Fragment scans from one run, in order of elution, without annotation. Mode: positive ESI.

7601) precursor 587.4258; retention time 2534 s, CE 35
203.204 3
209.258 4
221.185 6
223.204 15
249.243 3
366.313 4
377.317 4
379.263 7
389.427 3
403.365 4
428.490 4
429.461 11
481.426 6
489.533 3
493.413 6
494.574 38
495.398 100
513.365 4
566.487 3
567.442 16
568.591 8
569.574 25

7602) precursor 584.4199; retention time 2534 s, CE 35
207.186 4
209.175 4
221.081 18
222.264 6
247.260 4
365.401 3
375.262 4
376.395 3
377.233 6
378.297 6
400.308 3
425.339 8
426.386 8
430.346 3
477.416 4
478.437 7
491.353 49
492.381 100
510.327 4
548.381 4
565.446 16
566.495 29

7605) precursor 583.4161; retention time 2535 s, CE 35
203.115 2
207.256 2
209.224 2
221.171 14
247.311 3
261.262 2
357.326 2
359.363 2
364.346 3
375.358 4
377.288 6
385.384 3
399.337 4
425.329 11
477.517 5
491.382 100
509.322 2
547.420 3
565.327 19

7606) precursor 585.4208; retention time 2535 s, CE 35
207.105 3
210.959 3
221.129 11
223.267 11
235.255 3
261.160 3
357.194 3
366.416 4
377.258 6
379.359 3
387.299 5
401.446 6
426.523 3
427.386 15
479.440 5
491.441 5
492.817 59
493.433 100
547.478 3
565.383 10
566.473 8
567.526 14

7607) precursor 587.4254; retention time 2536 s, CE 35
209.127 5
221.186 5
223.166 14
249.146 3
261.266 3
366.336 3
377.320 4
379.342 5
389.163 4
403.423 3
428.492 4
429.441 11
477.336 3
481.475 5
493.587 7
495.378 100
513.396 3
549.535 3
566.397 4
567.444 14
568.542 5
569.419 19

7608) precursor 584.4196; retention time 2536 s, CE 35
207.156 4
221.212 18
222.172 6
247.214 4
331.243 3
365.361 3
375.340 3
377.355 6
378.299 5
385.397 3
391.363 3
399.320 3
400.402 5
425.309 8
426.367 11
477.561 5
478.487 5
491.331 47
492.328 100
548.393 5
565.394 20
566.485 25

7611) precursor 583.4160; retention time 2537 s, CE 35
207.242 2
209.151 3
221.175 13
275.159 2
287.275 2
359.382 3
364.373 3
375.293 3
377.282 4
385.461 3
399.382 5
425.371 9
477.361 5
491.366 100
565.438 15

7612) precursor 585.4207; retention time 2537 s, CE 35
209.222 4
221.236 11
235.218 2
247.230 2
249.231 3
289.268 2
301.192 2
375.324 3
377.355 4
378.270 2
379.339 4
387.317 3
401.363 5
427.468 11
440.276 2
479.442 4
491.308 4
492.559 26
493.392 100
565.421 6
566.651 7
567.561 11

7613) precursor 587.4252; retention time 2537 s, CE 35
209.173 5
221.196 4
222.239 3
223.171 16
249.268 4
357.327 3
366.286 3
377.417 4
379.321 5
403.326 4
428.504 3
429.361 10
481.528 7
493.203 3
494.797 38
495.486 100
513.367 4
531.508 3
549.533 3
567.459 16
568.682 6
569.570 20

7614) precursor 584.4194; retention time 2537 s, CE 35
207.169 3
209.178 3
221.154 13
222.174 6
364.228 3
376.409 4
377.296 5
378.339 6
385.343 3
386.355 4
400.333 4
425.331 6
426.333 12
431.272 3
477.328 4
478.321 6
491.385 40
492.408 100
510.414 4
548.433 4
565.619 13
566.532 28

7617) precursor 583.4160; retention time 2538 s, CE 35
207.248 2
209.253 3
221.173 15
235.195 2
247.199 2
359.392 2
364.364 3
375.345 2
377.289 4
385.394 3
399.379 3
425.339 11
430.375 2
477.386 4
491.376 100
509.272 2
547.492 3
565.400 16

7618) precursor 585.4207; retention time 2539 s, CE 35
175.197 2
207.178 2
209.127 3
211.184 2
221.099 8
223.162 6
235.227 3
249.219 2
275.171 3
366.366 2
377.330 3
379.237 3
387.316 2
401.413 3
427.339 8
479.428 6
493.272 100
565.477 7
567.475 11

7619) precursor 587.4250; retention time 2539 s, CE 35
203.128 3
209.265 3
221.251 4
223.283 12
249.270 2
289.303 3
366.330 3
377.419 3
379.349 6
389.435 3
393.268 2
403.369 4
428.427 2
429.462 11
481.454 6
493.329 3
494.582 24
495.486 100
566.770 3
567.452 12
568.654 4
569.470 16

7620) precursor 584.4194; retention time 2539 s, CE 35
207.225 4
209.189 5
221.104 18
222.153 7
235.216 4
365.288 4
375.303 5
377.341 8
378.248 5
385.403 5
399.347 4
425.351 9
426.365 9
477.447 6
478.377 7
491.364 58
492.336 100
510.318 4
547.436 4
548.435 5
565.379 23
566.443 29

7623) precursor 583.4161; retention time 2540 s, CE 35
203.212 2
221.106 13
235.233 2
261.159 2
359.325 2
364.348 2
375.322 3
377.249 4
385.334 3
399.388 3
425.310 11
477.307 5
491.369 100
547.442 3
565.350 17

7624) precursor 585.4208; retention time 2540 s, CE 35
207.161 2
209.187 3
221.201 9
223.229 8
249.202 3
357.143 3
359.377 2
375.385 3
377.313 4
379.462 4
387.383 3
401.339 4
427.465 11
479.482 5
491.485 4
492.580 26
493.417 100
529.398 2
547.457 2
565.413 6
566.402 7
567.380 13

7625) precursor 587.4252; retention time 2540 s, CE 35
183.199 3
209.197 4
221.122 4
223.259 13
247.262 3
249.262 3
287.225 3
289.198 3
366.285 3
377.252 4
379.289 6
389.422 3
403.391 3
428.445 3
429.469 10
481.492 6
493.382 4
495.480 100
566.507 3
567.433 15
568.655 6
569.443 16

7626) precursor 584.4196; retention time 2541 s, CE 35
207.242 3
209.187 4
221.084 15
222.156 6
235.203 3
247.252 3
365.250 3
376.331 3
377.290 7
378.319 5
400.455 4
425.368 7
426.470 11
430.363 3
477.362 4
478.379 7
491.466 40
492.390 100
510.486 4
548.494 3
565.364 11
566.398 28

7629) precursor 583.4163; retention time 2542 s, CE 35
209.099 3
221.187 13
235.242 3
247.170 2
364.199 3
375.236 3
377.232 6
385.394 4
399.383 4
425.384 12
430.194 2
477.459 5
491.423 100
509.435 3
547.302 2
565.453 17

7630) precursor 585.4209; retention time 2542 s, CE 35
209.220 4
221.190 10
222.282 3
223.222 8
235.126 3
247.249 3
366.340 2
375.389 2
377.174 5
379.315 4
387.355 4
391.289 2
401.386 5
427.416 12
479.415 7
491.432 3
493.383 100
529.508 2
547.438 2
565.391 6
566.396 6
567.502 13

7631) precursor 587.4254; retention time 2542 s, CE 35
209.172 6
221.152 3
223.029 14
225.283 3
249.105 4
261.254 2
287.321 3
366.188 4
377.347 3
379.301 5
389.336 4
403.313 5
429.434 8
481.460 5
493.305 3
494.549 22
495.447 100
549.332 2
566.548 3
567.450 15
568.430 5
569.400 17

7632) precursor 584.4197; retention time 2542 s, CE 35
207.237 4
209.164 4
221.185 17
222.160 5
235.180 4
247.260 4
364.344 4
365.333 4
375.430 4
377.267 8
378.327 6
385.374 4
400.445 3
425.342 10
426.299 10
477.413 4
478.389 7
491.368 53
492.489 100
548.569 5
565.445 18
566.526 31

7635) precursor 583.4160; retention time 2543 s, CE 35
207.210 3
209.205 3
221.197 12
223.268 2
359.291 3
364.360 3
375.372 4
377.293 4
385.289 4
399.323 4
425.398 10
430.324 2
477.319 6
491.395 100
509.254 2
547.429 2
565.485 17

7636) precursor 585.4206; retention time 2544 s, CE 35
209.265 4
221.123 13
222.140 3
223.155 10
247.160 3
249.266 3
357.315 3
375.401 3
377.315 6
378.461 4
379.325 4
387.355 4
401.415 5
426.374 5
427.379 11
479.481 6
491.546 11
492.415 34
493.350 100
565.396 8
566.412 12
567.413 17

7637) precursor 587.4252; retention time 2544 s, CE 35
209.187 3
221.233 3
223.204 12
235.146 3
275.298 3
331.294 3
366.443 3
377.278 4
379.318 5
389.417 3
403.274 6
429.451 13
475.285 3
477.407 3
481.446 5
493.512 5
495.435 100
513.222 4
566.890 7
567.512 12
568.702 6
569.539 22

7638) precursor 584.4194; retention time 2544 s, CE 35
207.211 4
221.117 13
222.195 8
360.320 3
365.365 3
376.464 4
377.274 4
378.228 7
385.439 3
386.402 3
390.268 3
400.384 4
425.471 6
426.375 7
431.272 3
477.482 3
478.389 6
491.384 34
492.463 100
548.427 5
565.486 10
566.455 31

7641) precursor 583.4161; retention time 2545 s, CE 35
209.217 3
221.139 14
235.163 2
247.181 2
249.275 2
275.229 2
357.319 2
359.299 2
364.247 3
375.282 3
377.322 4
385.325 4
399.333 4
425.339 11
477.461 6
491.351 100
509.442 2
547.468 3
565.332 18

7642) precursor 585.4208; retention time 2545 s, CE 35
183.199 3
203.119 3
209.203 4
221.154 11
222.137 3
223.236 11
235.174 3
247.313 3
375.390 3
377.282 6
379.420 4
401.432 4
426.319 3
427.390 11
478.400 3
479.474 5
491.401 6
492.542 33
493.385 100
565.424 8
566.450 8
567.519 15

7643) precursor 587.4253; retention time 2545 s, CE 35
209.178 4
221.272 3
223.242 10
235.179 3
289.331 3
377.355 4
379.325 6
389.335 3
403.485 4
428.524 4
429.417 10
477.375 3
480.696 3
481.481 5
489.465 3
493.658 6
495.387 100
513.482 3
566.654 4
567.524 12
568.677 7
569.471 27

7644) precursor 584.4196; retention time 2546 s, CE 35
209.209 4
221.135 14
365.261 5
375.327 3
376.346 3
377.292 6
378.261 5
385.293 3
386.373 3
400.368 4
425.418 7
426.479 10
431.397 3
477.361 4
478.371 7
491.372 40
492.358 100
509.504 3
510.530 3
548.501 5
565.412 9
566.519 25

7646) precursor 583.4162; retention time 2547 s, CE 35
209.221 2
221.189 15
235.215 2
247.065 3
249.299 2
357.404 2
364.328 3
375.250 3
377.327 4
385.246 3
399.393 5
425.300 13
477.576 4
491.383 100
492.395 20
547.509 3
565.381 14
566.500 6

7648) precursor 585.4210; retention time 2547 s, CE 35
175.169 3
203.260 2
209.211 4
221.147 12
223.158 8
247.204 3
249.204 3
366.429 3
375.309 3
377.309 4
379.328 4
401.341 5
425.420 2
426.419 4
427.487 11
479.469 5
491.517 6
492.512 28
493.391 100
565.418 7
566.351 8
567.547 11

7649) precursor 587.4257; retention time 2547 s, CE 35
209.235 4
221.276 4
223.110 13
357.328 3
377.335 4
379.216 6
389.269 3
403.481 3
429.442 8
445.284 3
475.368 4
477.511 4
481.374 7
489.440 4
493.305 4
495.494 100
503.258 3
513.410 5
531.566 4
567.550 10
568.757 6
569.426 43

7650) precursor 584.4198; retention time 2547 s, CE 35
203.203 3
207.210 4
209.214 3
221.105 15
222.167 8
365.226 3
376.359 3
377.312 5
378.292 6
385.393 4
386.378 3
391.264 3
425.333 7
426.367 11
477.346 4
478.403 6
491.398 34
492.412 100
510.449 4
548.373 5
565.513 11
566.434 33

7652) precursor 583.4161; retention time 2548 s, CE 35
203.101 2
207.194 2
221.172 14
247.173 3
275.202 2
364.308 3
375.343 4
377.431 5
385.397 3
399.313 3
425.289 11
426.417 2
477.335 6
491.393 100
492.405 28
509.464 2
547.413 3
565.401 16
566.489 6

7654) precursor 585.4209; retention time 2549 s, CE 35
203.238 3
209.195 4
221.086 12
222.144 3
223.215 9
261.185 2
275.229 3
287.222 2
357.332 2
366.309 3
377.305 6
379.302 4
387.329 4
391.322 3
401.394 5
427.325 10
479.424 5
492.586 36
493.370 100
565.425 8
566.423 9
567.418 17

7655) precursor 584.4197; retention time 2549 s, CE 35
209.196 4
221.105 16
222.192 8
247.284 4
359.398 3
365.298 3
376.252 4
377.300 7
378.388 7
385.421 3
386.355 4
400.302 4
425.375 6
426.328 9
477.579 3
478.466 8
492.400 100
510.400 4
528.418 4
548.415 6
565.321 8
566.388 39

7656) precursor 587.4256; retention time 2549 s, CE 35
221.250 4
223.205 11
275.299 3
377.354 3
379.362 5
389.449 3
391.179 3
403.395 5
429.369 10
475.310 5
477.332 6
481.406 5
489.501 5
493.563 6
494.538 26
495.380 100
503.553 3
513.584 5
531.457 4
566.431 4
567.409 12
569.339 46

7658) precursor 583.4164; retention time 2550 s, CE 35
203.151 2
221.221 15
247.212 3
285.244 2
291.176 2
357.272 2
364.371 4
375.425 3
377.346 3
385.379 4
390.376 2
399.427 4
425.326 9
438.348 3
477.355 5
491.387 100
492.398 25
565.445 16
566.450 4

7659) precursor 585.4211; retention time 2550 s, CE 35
195.200 2
209.057 4
221.213 9
223.217 7
357.415 2
366.340 2
375.328 2
377.252 4
379.384 3
387.366 4
401.326 5
426.444 3
427.342 11
440.289 3
479.377 6
491.343 4
492.543 23
493.388 100
529.380 3
565.366 9
566.391 6
567.397 15

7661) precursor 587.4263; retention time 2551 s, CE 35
209.151 3
221.151 4
223.258 9
301.227 3
361.334 4
375.262 3
377.285 3
379.242 6
389.437 3
393.357 3
403.344 5
429.465 9
475.533 4
477.442 6
481.462 5
489.508 3
494.430 11
495.488 100
513.497 9
531.371 4
567.454 11
569.389 53

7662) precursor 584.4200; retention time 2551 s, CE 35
195.182 2
207.144 3
221.225 13
222.216 7
247.245 2
285.349 2
365.335 3
376.380 5
377.356 5
378.300 5
385.280 2
390.463 3
400.439 3
426.392 9
430.182 3
478.454 6
491.408 33
492.368 100
510.482 3
548.458 5
565.636 10
566.472 29

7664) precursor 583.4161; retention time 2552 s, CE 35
203.244 2
207.240 3
209.162 2
221.187 14
247.205 2
359.332 3
364.341 3
375.457 2
377.354 5
385.326 3
389.378 2
391.329 2
399.390 4
425.342 11
426.425 3
438.311 3
477.291 5
491.309 100
492.456 26
547.420 3
565.386 15
566.392 6

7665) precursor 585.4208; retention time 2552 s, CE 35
183.118 3
209.201 4
221.066 11
222.190 3
223.192 8
249.271 3
275.157 3
375.330 3
377.328 5
379.245 4
387.302 3
401.409 4
426.489 5
427.393 12
479.301 5
491.589 8
492.499 36
493.365 100
529.395 3
565.381 10
566.395 10
567.422 18

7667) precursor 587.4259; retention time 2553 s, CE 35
203.146 3
221.243 3
223.273 12
287.293 4
366.413 3
379.295 6
389.437 4
403.367 5
429.355 10
461.513 3
475.473 5
477.446 5
481.456 5
489.436 6
494.935 29
495.552 100
503.375 3
513.387 7
531.505 3
567.461 14
568.858 7
569.466 46

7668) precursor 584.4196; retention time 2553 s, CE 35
203.137 3
221.161 11
222.249 6
249.271 3
261.088 3
365.348 3
376.409 3
377.281 3
378.322 5
385.853 4
400.343 3
425.242 5
426.411 13
444.422 3
477.274 4
478.447 4
491.380 28
492.360 100
510.456 3
548.400 5
565.393 10
566.423 29

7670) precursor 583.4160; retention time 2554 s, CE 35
195.173 2
207.102 2
209.223 3
221.106 16
235.276 3
247.214 2
287.335 3
359.354 2
364.304 3
375.331 3
377.152 5
385.242 4
399.450 4
425.365 11
426.428 3
477.295 4
491.344 100
492.352 21
547.341 2
565.430 19
566.540 7

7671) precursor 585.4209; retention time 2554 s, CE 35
209.266 3
221.112 11
223.226 8
235.204 3
249.234 2
301.190 2
377.287 5
378.352 3
379.308 4
385.239 2
387.357 2
401.330 4
427.430 10
479.401 6
491.520 6
492.521 24
493.425 100
529.409 3
549.509 3
565.420 7
566.459 8
567.412 14

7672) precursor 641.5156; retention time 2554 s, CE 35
267.184 3
285.294 6
287.211 11
337.343 12
361.446 4
451.398 3
465.494 3
475.510 4
477.461 3
489.494 3
491.395 3
503.396 4
515.453 3
525.464 3
529.508 6
531.434 11
543.443 5
549.469 45
557.504 8
567.408 10
605.463 5
623.461 100

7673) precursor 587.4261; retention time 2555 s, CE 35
209.105 4
221.192 4
223.228 11
337.365 5
379.308 5
389.253 6
391.383 4
403.413 5
429.413 9
475.334 5
477.412 9
481.360 6
489.366 7
493.565 6
494.564 25
495.391 100
503.468 6
513.503 10
566.485 4
567.458 11
568.817 11
569.458 61

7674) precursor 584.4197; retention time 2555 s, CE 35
207.172 4
209.179 4
221.094 20
222.203 7
247.217 4
261.267 4
377.322 7
378.278 7
385.402 4
386.382 5
391.273 5
425.284 9
426.321 12
430.335 4
477.536 6
478.498 9
491.429 40
492.364 100
510.326 5
548.526 7
565.587 20
566.521 46

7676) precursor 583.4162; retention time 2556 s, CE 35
203.049 3
209.220 3
221.163 18
247.200 3
261.060 2
275.311 2
357.334 3
359.310 3
364.238 3
375.420 3
377.230 4
385.306 3
399.299 4
425.313 11
426.305 2
438.320 3
477.486 4
491.390 100
492.449 26
547.339 3
565.415 18
566.532 7

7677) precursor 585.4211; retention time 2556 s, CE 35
207.121 4
221.200 13
222.210 4
223.239 10
235.226 3
247.227 3
275.182 4
375.290 3
377.299 6
378.294 4
379.314 5
387.376 3
401.333 4
427.396 12
478.379 4
479.443 7
491.401 8
492.561 48
493.361 100
565.395 10
566.386 12
567.386 17

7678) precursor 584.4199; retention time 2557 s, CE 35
175.183 4
207.089 4
221.149 17
222.204 7
235.272 5
331.301 3
376.334 4
377.282 8
378.315 7
386.316 4
391.265 4
425.264 6
426.322 12
477.323 4
478.358 6
491.344 42
492.362 100
510.476 7
528.380 4
548.447 5
565.347 14
566.419 46

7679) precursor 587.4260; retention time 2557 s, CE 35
209.225 3
221.166 3
223.207 10
379.291 5
389.362 5
393.441 3
403.405 4
429.353 10
475.456 5
477.462 7
481.373 6
489.534 5
493.473 5
494.510 18
495.427 100
503.449 5
513.409 7
517.524 4
531.470 5
567.414 14
568.842 10
569.561 50

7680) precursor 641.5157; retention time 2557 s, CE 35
285.308 6
287.344 11
337.249 11
339.416 5
359.353 4
361.313 4
433.330 3
465.368 3
473.280 3
475.480 3
489.498 4
503.411 3
515.482 4
529.418 5
531.430 10
543.453 6
549.489 39
557.405 7
567.452 12
571.391 3
605.575 5
623.448 100

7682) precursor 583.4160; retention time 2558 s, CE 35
203.192 2
207.152 3
209.163 3
221.126 17
235.168 2
247.221 2
249.090 3
261.316 3
364.436 4
375.368 2
377.331 6
385.327 4
399.315 5
425.377 11
477.312 5
491.385 100
492.367 19
527.568 2
547.345 3
564.735 4
565.478 16
566.503 7

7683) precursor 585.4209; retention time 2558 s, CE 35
197.231 2
209.115 4
221.124 6
222.154 2
235.181 2
249.293 2
289.351 2
375.363 3
377.317 4
379.237 4
387.181 4
401.433 4
426.735 2
427.415 9
479.471 6
491.408 4
492.578 24
493.411 100
547.413 2
565.402 8
566.625 7
567.437 11

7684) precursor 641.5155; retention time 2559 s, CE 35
267.306 4
269.241 6
285.280 6
287.280 10
337.394 12
339.328 6
359.274 3
361.368 4
459.473 3
475.396 4
489.459 3
503.478 4
515.544 4
529.358 5
531.544 9
543.518 5
549.445 46
557.473 9
567.471 11
585.538 3
605.498 6
623.405 100

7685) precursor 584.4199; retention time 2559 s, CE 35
203.193 3
209.258 3
221.146 10
222.233 5
365.323 4
377.269 4
378.348 6
385.443 4
386.407 5
400.316 4
425.328 7
426.460 10
430.312 3
431.309 3
444.466 4
478.337 7
491.369 29
492.395 100
510.396 4
548.418 10
565.424 11
566.430 39

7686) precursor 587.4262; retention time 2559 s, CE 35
223.276 9
311.368 3
357.285 3
379.328 5
389.340 5
403.340 3
415.467 3
417.205 3
428.860 3
429.522 5
475.419 4
477.398 7
481.425 3
489.496 6
494.486 8
495.438 100
503.439 4
513.369 6
531.459 3
567.305 14
568.834 9
569.461 46

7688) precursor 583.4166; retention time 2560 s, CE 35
203.260 3
209.150 3
221.216 17
222.247 2
223.214 3
235.228 3
247.242 3
275.320 2
287.204 2
359.196 3
375.363 4
377.321 4
385.329 4
399.345 4
425.369 13
477.465 6
491.367 100
492.335 22
547.380 2
564.730 3
565.476 17
566.578 5

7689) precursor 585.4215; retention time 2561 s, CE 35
209.126 5
221.107 10
223.195 10
235.270 3
249.069 3
261.281 3
357.414 3
375.404 3
377.359 4
379.313 3
387.374 3
401.418 5
426.406 3
427.408 12
440.375 3
479.492 6
491.539 7
492.568 29
493.368 100
565.335 8
566.401 9
567.435 17

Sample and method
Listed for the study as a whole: Physcomitrium patens, blank sample
Mass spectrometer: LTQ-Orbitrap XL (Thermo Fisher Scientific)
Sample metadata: strain: Gransden; tissue: gametophore; treatment: 18O treatment
Dataset: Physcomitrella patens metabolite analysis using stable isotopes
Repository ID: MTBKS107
